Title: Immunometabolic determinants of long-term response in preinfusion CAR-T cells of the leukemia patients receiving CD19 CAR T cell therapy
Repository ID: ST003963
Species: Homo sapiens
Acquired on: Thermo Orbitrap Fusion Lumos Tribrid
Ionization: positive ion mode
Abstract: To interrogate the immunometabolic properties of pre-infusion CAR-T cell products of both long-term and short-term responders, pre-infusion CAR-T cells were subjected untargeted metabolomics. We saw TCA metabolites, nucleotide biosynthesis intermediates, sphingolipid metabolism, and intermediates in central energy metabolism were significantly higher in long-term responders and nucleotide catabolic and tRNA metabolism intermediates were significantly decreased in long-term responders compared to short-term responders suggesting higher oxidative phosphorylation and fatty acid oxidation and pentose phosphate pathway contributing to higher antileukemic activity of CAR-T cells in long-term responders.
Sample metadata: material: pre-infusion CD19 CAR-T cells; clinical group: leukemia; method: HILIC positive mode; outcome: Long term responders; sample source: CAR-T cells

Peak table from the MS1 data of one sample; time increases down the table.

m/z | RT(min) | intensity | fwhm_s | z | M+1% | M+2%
481.1210 | 6.07 | 2.0e5 | 8 | - | - | -
106.0731 | 6.07 | 1.8e5 | 7 | - | - | -
91.0541 | 6.07 | 1.7e5 | 9 | - | - | -
581.1653 | 6.07 | 1.7e5 | 7 | - | - | -
413.0693 | 6.07 | 1.6e5 | 8 | - | - | -
103.0542 | 6.07 | 1.6e5 | 8 | - | - | -
466.2328 | 6.07 | 1.5e5 | 7 | - | - | -
97.0647 | 6.07 | 1.2e5 | 42 | - | - | -
202.0886 | 6.07 | 9.3e4 | 10 | - | - | -
168.0863 | 6.08 | 5.4e5 | 7 | - | - | -
408.1800 | 6.08 | 4.1e5 | 9 | 1 | 28 | -
287.0398 | 6.08 | 2.7e5 | 12 | - | - | -
158.1176 | 6.08 | 2.5e5 | 8 | - | - | -
351.0154 | 6.08 | 2.2e5 | 11 | - | - | -
225.2163 | 6.08 | 1.7e5 | 11 | - | - | -
182.0813 | 6.08 | 1.2e5 | 17 | - | - | -
201.0695 | 6.08 | 9.5e4 | 10 | - | - | -
399.1180 | 6.09 | 6.4e5 | 8 | 1 | 20 | -
145.0841 | 6.09 | 4.3e5 | 8 | - | - | -
333.0794 | 6.09 | 3.8e5 | 18 | 1 | 20 | -
189.0719 | 6.09 | 2.7e5 | 4 | - | - | -
389.0918 | 6.09 | 2.5e5 | 8 | - | - | -
457.0767 | 6.09 | 1.9e5 | 9 | - | - | -
528.1986 | 6.09 | 1.7e5 | 13 | - | - | -
285.0260 | 6.09 | 1.5e5 | 9 | - | - | -
149.0790 | 6.09 | 1.4e5 | 5 | - | - | -
271.0092 | 6.09 | 1.3e5 | 12 | - | - | -
537.2012 | 6.09 | 1.2e5 | 6 | - | - | -
296.0314 | 6.09 | 1.2e5 | 5 | - | - | -
159.9700 | 6.09 | 1.0e5 | 12 | - | - | -
122.0811 | 6.10 | 7.6e5 | 11 | 1 | 8 | -
103.0497 | 6.10 | 3.2e5 | 8 | - | - | -
127.0866 | 6.10 | 3.1e5 | 47 | - | - | -
363.0899 | 6.10 | 2.7e5 | 12 | - | - | -
293.0567 | 6.10 | 2.4e5 | 10 | - | - | -
191.0897 | 6.10 | 2.0e5 | 8 | - | - | -
350.9714 | 6.10 | 1.9e5 | 12 | - | - | -
121.0773 | 6.10 | 1.6e5 | 10 | - | - | -
94.0731 | 6.10 | 1.5e5 | 8 | - | - | -
372.1223 | 6.10 | 1.2e5 | 7 | - | - | -
499.0434 | 6.10 | 1.1e5 | 6 | - | - | -
340.0432 | 6.10 | 1.0e5 | 10 | - | - | -
167.0823 | 6.11 | 9.5e5 | 8 | - | - | -
430.1618 | 6.11 | 7.6e5 | 11 | 1 | 20 | -
212.0568 | 6.11 | 4.8e5 | 10 | - | - | -
247.0939 | 6.11 | 4.1e5 | 21 | - | - | -
228.0198 | 6.11 | 3.9e5 | 39 | - | - | -
269.0123 | 6.11 | 3.5e5 | 13 | - | - | -
165.0511 | 6.11 | 1.8e5 | 21 | - | - | -
330.0982 | 6.11 | 1.7e5 | 12 | - | - | -
245.0668 | 6.11 | 1.5e5 | 6 | - | - | -
457.1616 | 6.11 | 1.5e5 | 12 | - | - | -
329.0053 | 6.11 | 1.4e5 | 80 | - | - | -
358.0310 | 6.11 | 1.2e5 | 11 | - | - | -
167.1545 | 6.11 | 1.2e5 | 4 | - | - | -
391.0874 | 6.11 | 1.2e5 | 7 | - | - | -
186.9525 | 6.11 | 1.1e5 | 17 | - | - | -
517.0322 | 6.11 | 9.4e4 | 9 | - | - | -
83.0603 | 6.12 | 7.1e5 | 4 | - | - | -
86.0963 | 6.12 | 4.5e5 | 7 | - | - | -
306.0810 | 6.12 | 2.4e5 | 10 | - | - | -
284.0990 | 6.12 | 1.5e5 | 26 | - | - | -
231.0841 | 6.12 | 1.5e5 | 5 | - | - | -
210.0502 | 6.12 | 1.4e5 | 9 | - | - | -
168.1597 | 6.12 | 1.3e5 | 12 | - | - | -
353.0126 | 6.12 | 1.2e5 | 9 | - | - | -
137.0457 | 6.12 | 1.1e5 | 4 | - | - | -
599.1384 | 6.12 | 9.4e4 | 8 | - | - | -
181.0285 | 6.13 | 7.2e5 | 18 | 1 | 9 | -
157.9746 | 6.13 | 2.6e5 | 9 | - | - | -
152.0566 | 6.13 | 9.3e4 | 12 | - | - | -
140.0018 | 6.14 | 8.3e5 | 18 | - | - | -
200.9967 | 6.14 | 5.1e5 | 16 | - | - | -
121.1575 | 6.14 | 2.1e5 | 11 | - | - | -
200.0231 | 6.14 | 1.9e5 | 15 | - | - | -
180.9785 | 6.14 | 1.4e5 | 10 | - | - | -
160.1161 | 6.14 | 1.1e5 | 10 | - | - | -
122.0963 | 6.15 | 8.2e5 | 11 | - | - | -
87.0552 | 6.15 | 5.8e5 | 7 | - | - | -
139.9878 | 6.15 | 2.9e5 | 20 | - | - | -
158.0125 | 6.15 | 2.5e5 | 18 | - | - | -
229.0038 | 6.15 | 1.8e5 | 34 | - | - | -
227.0275 | 6.15 | 1.2e5 | 7 | - | - | -
175.9851 | 6.15 | 1.1e5 | 8 | - | - | -
140.1182 | 6.15 | 1.0e5 | 11 | - | - | -
175.0012 | 6.15 | 1.0e5 | 12 | - | - | -
141.9833 | 6.15 | 1.0e5 | 20 | - | - | -
166.1570 | 6.16 | 3.3e5 | 12 | - | - | -
144.9823 | 6.16 | 1.2e5 | 19 | - | - | -
131.1178 | 6.17 | 8.7e5 | 21 | - | - | -
115.0865 | 6.17 | 7.8e5 | 8 | - | - | -
210.9931 | 6.17 | 3.2e5 | 34 | - | - | -
176.0918 | 6.17 | 3.0e5 | 10 | - | - | -
139.0501 | 6.17 | 1.4e5 | 8 | - | - | -
151.0965 | 6.17 | 1.3e5 | 27 | - | - | -
537.8787 | 6.17 | 1.1e5 | 9 | - | - | -
117.0658 | 6.17 | 1.0e5 | 14 | - | - | -
202.9941 | 6.17 | 9.7e4 | 11 | - | - | -
189.0305 | 6.18 | 8.6e5 | 5 | - | - | -
211.0123 | 6.18 | 7.3e5 | 6 | - | - | -
83.0603 | 6.18 | 7.3e5 | 4 | - | - | -
105.0658 | 6.18 | 4.3e5 | 10 | - | - | -
176.1394 | 6.18 | 4.3e5 | 11 | - | - | -
80.1309 | 6.18 | 2.5e5 | 14 | - | - | -
187.1442 | 6.18 | 2.1e5 | 8 | - | - | -
178.2842 | 6.18 | 2.0e5 | 7 | - | - | -
200.0045 | 6.18 | 9.6e4 | 15 | - | - | -
137.0960 | 6.18 | 9.5e4 | 25 | - | - | -
97.0760 | 6.19 | 5.7e5 | 17 | - | - | -
98.0712 | 6.19 | 2.2e5 | 2 | - | - | -
201.1234 | 6.19 | 2.1e5 | 120 | - | - | -
158.1539 | 6.19 | 1.7e5 | 42 | - | - | -
170.1287 | 6.19 | 1.0e5 | 17 | - | - | -
189.1450 | 6.20 | 6.7e5 | 8 | - | - | -
310.1144 | 6.20 | 1.0e5 | 34 | - | - | -
131.1178 | 6.21 | 9.5e5 | 14 | - | - | -
122.0964 | 6.21 | 8.6e5 | 46 | - | - | -
129.1022 | 6.21 | 4.4e5 | 55 | - | - | -
125.1073 | 6.21 | 4.1e5 | 42 | - | - | -
162.9070 | 6.21 | 3.7e5 | 30 | - | - | -
219.1421 | 6.21 | 1.9e5 | 9 | - | - | -
245.0162 | 6.21 | 1.8e5 | 4 | - | - | -
211.1268 | 6.21 | 1.7e5 | 8 | - | - | -
178.2863 | 6.21 | 9.7e4 | 4 | - | - | -
189.1347 | 6.22 | 2.7e5 | 4 | - | - | -
242.8477 | 6.22 | 1.1e5 | 8 | - | - | -
164.1282 | 6.22 | 1.1e5 | 6 | - | - | -
196.8651 | 6.24 | 9.6e4 | 5 | - | - | -
83.0603 | 6.25 | 7.3e5 | 8 | - | - | -
82.9448 | 6.25 | 1.7e5 | 21 | - | - | -
220.9096 | 6.25 | 1.1e5 | 7 | - | - | -
262.9816 | 6.25 | 1.1e5 | 10 | - | - | -
97.0759 | 6.26 | 5.3e5 | 5 | - | - | -
80.9478 | 6.26 | 4.5e5 | 21 | - | - | -
107.9668 | 6.26 | 2.3e5 | 9 | - | - | -
164.9300 | 6.26 | 1.4e5 | 11 | - | - | -
186.9954 | 6.27 | 9.5e5 | 6 | 1 | 8 | -
268.9984 | 6.27 | 4.8e5 | 5 | - | - | -
176.0658 | 6.27 | 3.1e5 | 8 | - | - | -
244.9541 | 6.27 | 1.9e5 | 4 | - | - | -
333.9729 | 6.27 | 1.5e5 | 11 | - | - | -
154.1339 | 6.27 | 1.3e5 | 9 | - | - | -
302.9399 | 6.27 | 1.0e5 | 3 | - | - | -
133.9824 | 6.29 | 3.1e5 | 5 | - | - | -
304.9224 | 6.29 | 1.8e5 | 2 | - | - | -
331.9411 | 6.29 | 1.6e5 | 2 | - | - | -
271.0080 | 6.29 | 1.0e5 | 3 | - | - | -
246.9635 | 6.30 | 6.1e5 | 3 | - | - | -
273.9824 | 6.30 | 4.7e5 | 3 | - | - | -
412.9791 | 6.30 | 3.7e5 | 3 | - | - | -
328.9227 | 6.30 | 2.7e5 | 3 | - | - | -
224.9816 | 6.30 | 2.7e5 | 3 | - | - | -
252.0005 | 6.30 | 2.0e5 | 3 | - | - | -
370.9944 | 6.30 | 2.0e5 | 2 | - | - | -
248.9605 | 6.30 | 1.9e5 | 3 | - | - | -
308.9639 | 6.30 | 1.6e5 | 3 | - | - | -
142.9481 | 6.30 | 1.4e5 | 36 | - | - | -
439.9982 | 6.30 | 1.4e5 | 3 | - | - | -
144.1020 | 6.30 | 1.3e5 | 9 | - | - | -
299.9983 | 6.30 | 1.3e5 | 2 | - | - | -
414.9762 | 6.30 | 1.3e5 | 2 | - | - | -
278.0161 | 6.30 | 1.2e5 | 2 | - | - | -
578.9943 | 6.30 | 1.2e5 | 2 | - | - | -
327.0307 | 6.30 | 1.0e5 | 2 | - | - | -
521.0360 | 6.31 | 6.0e5 | 3 | - | - | -
499.0542 | 6.31 | 4.8e5 | 3 | 1 | 13 | -
288.9302 | 6.31 | 1.7e5 | 3 | - | - | -
349.0125 | 6.31 | 1.6e5 | 3 | - | - | -
223.1078 | 6.31 | 1.6e5 | 5 | - | - | -
477.0717 | 6.31 | 1.3e5 | 2 | - | - | -
332.0322 | 6.31 | 1.1e5 | 2 | - | - | -
88.0505 | 6.32 | 5.1e5 | 4 | - | - | -
182.9969 | 6.32 | 1.7e5 | 3 | - | - | -
166.0166 | 6.32 | 1.6e5 | 5 | - | - | -
332.0954 | 6.32 | 1.4e5 | 23 | - | - | -
354.1075 | 6.32 | 1.3e5 | 7 | - | - | -
115.0865 | 6.32 | 7.1e5 | 2 | 1 | 12 | -
551.0623 | 6.32 | 2.3e5 | 6 | - | - | -
316.0825 | 6.32 | 2.2e5 | 13 | - | - | -
529.0804 | 6.32 | 2.1e5 | 6 | - | - | -
111.0164 | 6.32 | 1.5e5 | 13 | - | - | -
305.0845 | 6.32 | 1.1e5 | 15 | - | - | -
130.1590 | 6.33 | 1.1e6 | 44 | - | - | -
86.0964 | 6.33 | 8.5e5 | 14 | - | - | -
430.1617 | 6.33 | 7.5e5 | 12 | - | - | -
288.0875 | 6.33 | 3.8e5 | 13 | - | - | -
126.1026 | 6.33 | 3.2e5 | 5 | - | - | -
360.1272 | 6.33 | 2.4e5 | 10 | - | - | -
443.0053 | 6.33 | 2.2e5 | 8 | - | - | -
264.1595 | 6.33 | 2.0e5 | 24 | - | - | -
330.0981 | 6.33 | 1.8e5 | 11 | - | - | -
310.1682 | 6.33 | 1.6e5 | 42 | - | - | -
315.0873 | 6.33 | 1.4e5 | 9 | - | - | -
251.9697 | 6.33 | 1.4e5 | 8 | - | - | -
318.9566 | 6.33 | 1.3e5 | 6 | - | - | -
266.1729 | 6.33 | 1.2e5 | 13 | - | - | -
340.0789 | 6.33 | 9.8e4 | 4 | - | - | -
252.1573 | 6.33 | 9.4e4 | 11 | - | - | -
123.0804 | 6.34 | 2.2e5 | 42 | - | - | -
331.0243 | 6.34 | 1.0e5 | 5 | - | - | -
